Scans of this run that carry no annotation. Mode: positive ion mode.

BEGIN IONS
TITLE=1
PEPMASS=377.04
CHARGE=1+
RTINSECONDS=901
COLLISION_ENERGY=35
308.98 100
308.00 30
END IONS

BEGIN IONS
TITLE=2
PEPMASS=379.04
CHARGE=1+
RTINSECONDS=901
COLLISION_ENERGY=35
311.02 100
310.14 41
END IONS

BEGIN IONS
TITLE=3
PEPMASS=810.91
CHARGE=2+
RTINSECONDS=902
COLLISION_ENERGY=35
1222.64 4
1221.61 9
1165.61 11
1164.57 18
1066.46 3
1065.49 7
994.46 4
801.71 4
793.80 9
788.12 21
737.50 10
736.64 100
727.79 6
723.14 9
722.42 6
680.51 23
679.90 32
666.19 13
308.25 4
END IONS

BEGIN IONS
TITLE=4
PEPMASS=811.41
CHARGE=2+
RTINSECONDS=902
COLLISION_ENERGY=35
1222.58 6
1221.66 4
1166.57 7
1165.64 18
1164.58 10
1066.48 7
1065.50 6
995.56 5
802.08 6
793.69 9
789.14 6
788.33 16
737.49 29
736.71 100
727.86 6
723.43 7
722.80 15
681.47 5
680.58 44
679.96 25
667.02 6
666.20 15
END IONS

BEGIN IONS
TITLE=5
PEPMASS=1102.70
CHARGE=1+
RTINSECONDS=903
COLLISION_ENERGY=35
1084.58 47
1083.46 9
1044.44 24
1043.55 7
988.36 5
971.58 6
893.52 6
892.41 14
834.51 5
779.48 5
666.35 100
665.31 100
648.37 33
647.31 34
608.44 10
607.42 11
598.43 7
535.98 5
486.33 20
485.36 25
357.34 5
339.33 11
END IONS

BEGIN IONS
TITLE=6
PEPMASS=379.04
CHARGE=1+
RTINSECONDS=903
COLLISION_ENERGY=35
310.97 100
309.97 27
END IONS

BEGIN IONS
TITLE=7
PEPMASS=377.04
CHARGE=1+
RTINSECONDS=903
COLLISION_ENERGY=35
309.00 100
308.00 29
END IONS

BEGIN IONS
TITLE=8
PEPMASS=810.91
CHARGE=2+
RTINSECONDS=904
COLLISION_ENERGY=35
1222.64 4
1221.65 6
1165.55 9
1164.54 14
1066.58 4
1065.51 6
994.39 4
801.74 4
793.58 9
788.09 18
737.45 10
736.63 100
727.61 4
723.50 3
722.71 11
680.54 20
679.92 29
666.58 6
665.94 7
END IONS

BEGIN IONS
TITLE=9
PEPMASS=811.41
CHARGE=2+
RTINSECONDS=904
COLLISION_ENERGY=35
1222.70 8
1221.62 7
1166.56 7
1165.53 14
1164.52 16
1066.52 7
1065.54 9
995.49 5
994.49 5
801.84 8
793.63 12
789.02 6
788.29 23
737.04 100
736.32 53
728.76 4
727.90 5
723.16 15
722.42 7
680.97 17
680.12 62
666.17 14
END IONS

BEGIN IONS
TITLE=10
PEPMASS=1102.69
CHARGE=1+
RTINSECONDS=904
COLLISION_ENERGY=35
1084.69 45
1083.99 17
1044.48 28
989.61 6
971.62 7
893.40 7
892.47 12
891.47 4
874.54 4
745.24 4
666.36 100
665.30 77
648.39 31
647.47 25
633.46 5
608.34 7
607.41 7
537.49 6
486.30 16
485.32 20
340.15 4
339.14 9
END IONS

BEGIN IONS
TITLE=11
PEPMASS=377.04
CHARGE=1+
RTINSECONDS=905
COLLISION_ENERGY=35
309.01 100
307.98 31
END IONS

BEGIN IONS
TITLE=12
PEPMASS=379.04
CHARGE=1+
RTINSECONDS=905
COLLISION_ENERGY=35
311.13 100
310.14 36
END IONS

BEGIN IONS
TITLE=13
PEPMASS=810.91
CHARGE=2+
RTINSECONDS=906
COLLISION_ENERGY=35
1222.55 4
1221.55 7
1165.57 8
1164.51 18
1065.46 8
994.47 4
801.71 7
794.04 4
793.18 6
789.04 3
788.16 17
737.44 9
736.56 100
723.18 7
722.42 11
680.51 22
679.86 32
666.61 8
665.88 9
308.26 3
END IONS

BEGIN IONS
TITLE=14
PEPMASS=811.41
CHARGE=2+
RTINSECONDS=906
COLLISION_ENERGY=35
1222.54 8
1221.48 4
1166.56 6
1165.54 19
1164.54 10
1066.49 8
1065.61 4
995.61 4
994.47 3
802.19 7
793.73 11
789.10 4
788.35 16
737.53 25
736.77 100
727.99 5
723.54 4
722.75 11
680.31 57
666.18 11
308.17 3
END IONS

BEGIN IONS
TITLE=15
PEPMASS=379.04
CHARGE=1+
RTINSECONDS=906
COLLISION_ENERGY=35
311.03 100
310.05 30
END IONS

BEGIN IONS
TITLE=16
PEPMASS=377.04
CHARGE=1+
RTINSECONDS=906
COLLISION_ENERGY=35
308.99 100
307.99 31
END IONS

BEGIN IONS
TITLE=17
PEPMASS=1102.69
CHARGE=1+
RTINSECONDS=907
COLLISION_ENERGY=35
1084.49 45
1044.33 35
971.65 11
893.30 11
892.59 8
875.06 4
666.38 100
665.28 65
648.22 28
647.21 23
633.38 6
608.42 5
607.36 7
504.49 8
487.36 8
486.32 13
485.48 18
392.43 4
391.22 5
357.08 5
340.29 4
339.08 5
END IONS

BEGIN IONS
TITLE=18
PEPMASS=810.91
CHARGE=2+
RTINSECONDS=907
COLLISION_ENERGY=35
1222.62 7
1221.58 14
1165.56 16
1164.56 28
1066.52 5
1065.45 11
995.58 4
994.39 8
801.71 5
793.36 12
788.55 17
787.87 18
736.99 85
736.28 100
727.74 10
722.57 18
680.98 8
680.09 89
666.40 10
665.72 11
538.24 4
308.30 6
END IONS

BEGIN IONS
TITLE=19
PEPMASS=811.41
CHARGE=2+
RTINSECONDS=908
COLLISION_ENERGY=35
1222.62 6
1221.54 4
1166.62 3
1165.55 15
1164.54 13
1066.48 6
1065.50 5
994.42 4
802.29 6
793.53 9
788.99 4
788.25 13
737.54 23
736.72 100
727.70 3
723.62 4
722.79 11
681.00 11
680.16 46
667.01 3
666.21 11
END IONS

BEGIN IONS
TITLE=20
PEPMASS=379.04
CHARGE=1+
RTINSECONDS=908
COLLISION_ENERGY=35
310.97 100
310.04 36
END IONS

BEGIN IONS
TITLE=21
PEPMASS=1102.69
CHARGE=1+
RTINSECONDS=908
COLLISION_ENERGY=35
1084.60 37
1083.62 19
1044.52 15
1043.54 11
989.57 5
971.44 5
893.38 5
892.51 10
746.39 6
666.35 69
665.30 100
648.28 18
647.31 28
608.34 4
607.34 13
536.37 4
505.52 4
504.19 4
487.36 4
486.39 10
485.40 21
339.20 5
END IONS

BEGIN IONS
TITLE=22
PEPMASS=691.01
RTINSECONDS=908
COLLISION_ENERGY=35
668.80 61
665.96 51
644.85 16
637.16 84
600.94 36
589.96 67
585.27 19
575.65 50
572.43 42
570.86 10
564.38 49
559.15 26
558.43 100
554.02 16
528.15 12
521.21 20
515.47 60
492.48 16
490.03 21
445.22 15
410.40 40
278.20 17
END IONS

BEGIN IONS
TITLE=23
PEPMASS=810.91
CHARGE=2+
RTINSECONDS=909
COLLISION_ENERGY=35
1222.59 4
1221.55 9
1165.59 8
1164.58 17
1066.46 4
1065.56 6
801.89 4
793.93 4
793.10 7
788.10 18
737.48 12
736.58 100
728.44 3
727.62 5
722.64 11
680.11 57
666.11 15
END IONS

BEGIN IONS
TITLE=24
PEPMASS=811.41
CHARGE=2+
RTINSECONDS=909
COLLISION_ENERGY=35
1222.72 7
1221.59 4
1166.55 5
1165.53 15
1164.54 9
1066.46 8
1065.54 5
995.43 3
802.10 7
793.54 10
789.12 11
788.31 17
737.49 36
736.70 100
728.04 6
723.71 4
722.84 10
680.98 13
680.18 47
666.67 8
665.95 9
308.13 4
END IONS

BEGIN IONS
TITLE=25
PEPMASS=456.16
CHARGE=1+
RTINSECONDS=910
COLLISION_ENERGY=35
438.26 5
413.24 13
412.23 100
410.27 10
327.24 18
END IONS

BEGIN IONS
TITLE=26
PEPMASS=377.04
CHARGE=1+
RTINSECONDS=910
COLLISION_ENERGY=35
308.97 100
307.98 32
END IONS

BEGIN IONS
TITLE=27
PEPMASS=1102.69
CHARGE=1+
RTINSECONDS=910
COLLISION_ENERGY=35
1084.60 44
1083.88 6
1044.59 27
1043.75 7
989.41 8
971.42 12
893.46 5
892.52 11
891.65 4
746.39 8
745.34 4
666.30 100
665.30 57
648.38 25
647.30 15
608.41 9
607.25 9
504.17 4
487.30 9
486.32 19
485.32 18
339.19 5
END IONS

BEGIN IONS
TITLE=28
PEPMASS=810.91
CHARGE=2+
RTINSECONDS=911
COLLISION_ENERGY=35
1222.56 4
1221.61 6
1165.54 9
1164.52 21
1065.47 5
994.46 5
801.73 4
793.55 8
789.08 3
788.17 20
737.41 13
736.54 100
727.70 6
723.09 9
722.34 12
681.02 5
680.05 61
665.99 13
308.18 3
END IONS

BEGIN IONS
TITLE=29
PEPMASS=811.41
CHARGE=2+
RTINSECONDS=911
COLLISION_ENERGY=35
1223.59 3
1222.64 8
1221.52 3
1166.53 5
1165.57 18
1164.54 13
1066.55 8
1065.52 5
994.50 4
801.75 4
793.56 12
789.07 6
788.32 17
737.53 32
736.68 100
728.29 4
723.12 14
722.37 4
680.99 13
680.13 51
666.97 4
666.13 13
END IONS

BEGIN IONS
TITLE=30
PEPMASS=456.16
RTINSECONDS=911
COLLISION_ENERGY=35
438.14 4
413.22 18
412.22 100
410.21 11
327.20 19
END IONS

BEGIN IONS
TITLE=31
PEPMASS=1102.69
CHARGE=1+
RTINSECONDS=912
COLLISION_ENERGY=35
1084.56 58
1083.63 12
1074.55 5
1044.24 37
989.58 9
971.55 7
893.52 9
892.50 15
891.80 7
860.40 6
835.35 5
666.37 100
665.32 98
648.37 29
647.32 22
608.45 9
607.28 11
504.26 6
487.30 7
486.38 19
485.30 24
339.18 8
END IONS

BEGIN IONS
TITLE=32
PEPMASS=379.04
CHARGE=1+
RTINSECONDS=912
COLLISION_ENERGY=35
311.03 100
310.04 32
END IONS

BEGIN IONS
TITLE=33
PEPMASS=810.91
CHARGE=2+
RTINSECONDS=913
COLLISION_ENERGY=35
1222.65 6
1221.62 14
1165.48 15
1164.54 27
1066.60 6
1065.50 9
994.52 7
801.57 4
793.66 9
792.96 8
788.13 29
737.01 74
736.36 100
727.63 8
723.39 3
722.65 18
680.95 5
680.09 73
666.48 9
665.82 10
538.13 3
308.20 4
END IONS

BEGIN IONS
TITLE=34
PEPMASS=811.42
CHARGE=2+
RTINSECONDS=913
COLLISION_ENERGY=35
1222.52 7
1221.48 5
1166.53 4
1165.59 15
1164.58 16
1066.54 4
1065.53 8
994.52 6
802.27 5
801.66 6
793.98 8
793.36 8
788.94 6
788.18 20
737.93 7
737.04 100
736.35 48
722.81 14
680.49 44
679.85 31
666.29 15
308.38 4
END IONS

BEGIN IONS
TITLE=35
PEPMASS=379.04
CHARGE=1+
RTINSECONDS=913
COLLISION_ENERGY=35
311.03 100
310.17 39
END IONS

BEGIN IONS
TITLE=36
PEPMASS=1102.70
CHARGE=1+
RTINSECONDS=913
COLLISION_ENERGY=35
1084.62 38
1083.94 12
1044.40 30
989.42 5
971.38 9
893.50 5
892.42 7
666.34 100
665.26 85
648.33 24
647.39 22
608.43 11
607.35 6
514.31 4
505.34 6
504.42 5
487.22 6
486.28 16
485.30 17
391.21 4
373.29 4
339.10 8
END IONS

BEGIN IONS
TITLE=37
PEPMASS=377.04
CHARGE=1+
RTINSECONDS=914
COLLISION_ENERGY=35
308.99 100
307.98 31
END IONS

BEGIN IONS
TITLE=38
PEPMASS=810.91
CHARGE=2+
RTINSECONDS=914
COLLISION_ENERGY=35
1222.66 4
1221.73 10
1165.60 10
1164.58 18
1066.57 4
1065.50 9
994.47 4
801.77 3
794.06 6
793.17 6
788.09 20
737.48 16
736.62 100
727.60 4
723.07 8
722.36 8
680.51 28
679.83 35
666.12 9
308.23 3
END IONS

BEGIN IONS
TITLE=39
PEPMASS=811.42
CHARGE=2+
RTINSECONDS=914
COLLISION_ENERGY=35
1222.64 7
1221.47 6
1166.54 4
1165.53 14
1164.53 15
1066.51 5
1065.50 8
994.45 4
802.42 4
801.77 7
794.09 9
793.27 4
789.06 6
788.26 20
737.61 28
736.66 100
723.11 11
722.36 4
681.01 14
680.16 47
666.48 13
665.83 4
END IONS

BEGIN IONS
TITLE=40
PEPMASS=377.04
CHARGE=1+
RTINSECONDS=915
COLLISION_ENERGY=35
308.99 100
308.01 32
END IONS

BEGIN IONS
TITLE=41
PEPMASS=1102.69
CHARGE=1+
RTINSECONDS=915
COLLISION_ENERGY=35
1084.65 39
1083.49 13
1044.44 22
1043.32 15
989.52 5
971.42 5
970.43 6
893.40 8
892.40 13
891.40 8
874.91 5
666.29 73
665.32 100
648.31 18
647.36 31
608.46 7
607.39 8
514.37 5
487.13 5
486.18 19
485.28 20
339.23 7
END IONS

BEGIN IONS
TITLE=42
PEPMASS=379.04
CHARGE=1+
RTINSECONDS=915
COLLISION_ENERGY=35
311.02 100
310.14 40
END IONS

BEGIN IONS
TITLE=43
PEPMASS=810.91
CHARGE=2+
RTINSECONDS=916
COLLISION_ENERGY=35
1222.59 6
1221.57 15
1166.56 5
1165.58 18
1164.59 31
1066.53 8
1065.49 12
995.54 5
994.46 10
801.72 8
793.29 15
789.00 5
788.19 36
737.02 77
736.34 100
728.21 6
727.47 8
722.74 23
680.92 9
680.07 81
666.18 24
308.28 5
END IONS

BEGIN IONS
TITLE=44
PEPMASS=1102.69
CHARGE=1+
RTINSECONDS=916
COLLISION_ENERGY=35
1084.63 38
1083.75 20
1044.41 26
1043.47 7
971.62 6
970.74 5
893.41 5
892.33 18
666.37 93
665.26 100
648.32 23
647.29 37
608.29 7
607.36 8
536.67 6
504.24 7
487.42 6
486.30 20
485.33 22
391.31 5
372.29 6
339.29 6
END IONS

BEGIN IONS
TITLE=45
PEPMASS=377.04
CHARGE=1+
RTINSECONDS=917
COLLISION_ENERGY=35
309.03 100
308.15 38
END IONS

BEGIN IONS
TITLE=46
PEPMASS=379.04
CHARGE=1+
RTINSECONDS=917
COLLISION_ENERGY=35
310.97 100
310.00 32
END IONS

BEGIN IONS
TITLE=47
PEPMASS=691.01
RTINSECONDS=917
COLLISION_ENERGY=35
681.06 55
674.37 28
673.21 100
668.23 14
659.51 33
647.86 13
623.82 15
617.13 62
603.29 51
597.35 36
539.97 13
529.22 95
524.76 21
409.96 26
384.12 12
301.27 6
END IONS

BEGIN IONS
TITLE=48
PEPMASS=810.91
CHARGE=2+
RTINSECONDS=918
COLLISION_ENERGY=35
1222.66 8
1221.47 13
1166.59 5
1165.55 21
1164.57 32
1066.52 8
1065.42 14
994.37 6
801.60 6
794.12 6
793.21 18
788.50 16
787.88 18
736.97 100
736.36 96
727.69 6
722.63 22
680.91 10
680.08 79
666.63 18
665.87 7
308.19 4
END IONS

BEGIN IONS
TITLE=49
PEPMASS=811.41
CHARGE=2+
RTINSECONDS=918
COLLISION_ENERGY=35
1222.60 6
1221.63 6
1166.53 4
1165.51 15
1164.48 13
1066.49 6
1065.49 6
802.46 4
801.76 5
793.61 12
789.18 5
788.26 25
737.99 6
737.03 100
736.37 52
728.14 7
722.72 15
680.91 10
680.18 58
666.54 14
665.79 8
308.22 4
END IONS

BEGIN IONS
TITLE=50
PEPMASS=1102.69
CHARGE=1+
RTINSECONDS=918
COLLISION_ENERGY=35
1084.64 53
1084.03 4
1044.41 40
1043.31 6
971.40 7
893.50 10
892.64 8
892.00 6
746.45 5
666.29 100
665.28 75
648.32 29
647.28 24
608.33 13
607.35 8
505.31 4
504.32 7
487.41 7
486.28 21
485.32 18
372.26 5
339.14 8
END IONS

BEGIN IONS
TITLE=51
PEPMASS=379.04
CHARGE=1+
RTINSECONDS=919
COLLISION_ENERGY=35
311.00 100
310.00 31
END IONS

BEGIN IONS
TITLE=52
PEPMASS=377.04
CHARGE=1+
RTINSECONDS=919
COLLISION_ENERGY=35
308.99 100
307.99 30
END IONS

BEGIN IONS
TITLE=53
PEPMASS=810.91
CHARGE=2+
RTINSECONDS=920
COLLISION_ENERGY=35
1222.61 5
1221.58 6
1165.61 10
1164.55 14
1066.59 3
1065.50 7
994.40 4
801.68 4
793.55 6
792.90 4
788.63 7
787.95 9
737.43 8
736.58 100
728.06 5
722.69 11
680.52 19
679.88 25
666.09 11
END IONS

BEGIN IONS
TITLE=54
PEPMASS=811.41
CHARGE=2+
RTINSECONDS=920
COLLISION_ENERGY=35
1222.54 11
1221.57 3
1166.58 7
1165.58 23
1164.62 14
1066.47 7
1065.52 6
995.52 4
802.33 6
793.66 9
788.49 28
737.49 42
736.77 100
728.21 8
723.11 16
680.96 16
680.23 62
666.26 15
END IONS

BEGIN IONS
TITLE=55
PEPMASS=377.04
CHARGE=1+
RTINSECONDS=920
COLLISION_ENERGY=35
309.04 100
308.11 36
END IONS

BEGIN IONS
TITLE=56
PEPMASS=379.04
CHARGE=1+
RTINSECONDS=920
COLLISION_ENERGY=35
311.02 100
310.01 31
END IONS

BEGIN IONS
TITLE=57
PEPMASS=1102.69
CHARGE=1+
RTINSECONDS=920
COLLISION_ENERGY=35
1084.68 37
1083.97 12
1044.41 22
1043.57 7
989.39 5
971.52 7
893.47 6
892.68 8
891.78 5
874.52 7
666.28 100
665.30 85
648.30 26
647.33 24
608.39 7
607.41 7
535.99 5
504.31 8
487.39 7
486.33 22
485.37 26
339.34 9
END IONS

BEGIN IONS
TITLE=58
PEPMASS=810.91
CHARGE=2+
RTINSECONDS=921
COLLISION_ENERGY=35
1222.62 5
1221.54 4
1165.61 8
1164.63 21
1066.59 3
1065.54 8
994.42 5
801.71 5
793.16 7
788.06 21
737.53 12
736.56 100
727.66 3
723.11 6
722.42 6
680.96 6
680.07 39
666.16 16
END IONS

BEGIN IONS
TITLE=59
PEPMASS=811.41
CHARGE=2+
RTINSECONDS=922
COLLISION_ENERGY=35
1222.64 7
1221.69 5
1166.64 5
1165.54 13
1164.56 19
1066.51 7
1065.57 8
995.36 4
802.07 9
793.94 6
793.21 7
789.08 7
788.20 23
737.06 100
736.36 46
727.72 5
723.13 12
722.42 5
680.51 43
679.82 24
667.11 5
666.24 14
END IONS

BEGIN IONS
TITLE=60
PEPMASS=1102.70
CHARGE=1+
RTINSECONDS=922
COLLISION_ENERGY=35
1084.70 48
1074.56 5
1044.45 31
989.42 5
971.58 10
893.52 7
892.65 12
860.29 5
666.41 100
665.33 71
648.34 26
647.36 23
632.38 5
608.32 6
607.42 5
505.29 5
504.22 5
487.29 5
486.37 24
485.29 21
340.42 4
339.23 9
END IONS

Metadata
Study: Comparison of leaf metabolites among spinach varieties 2
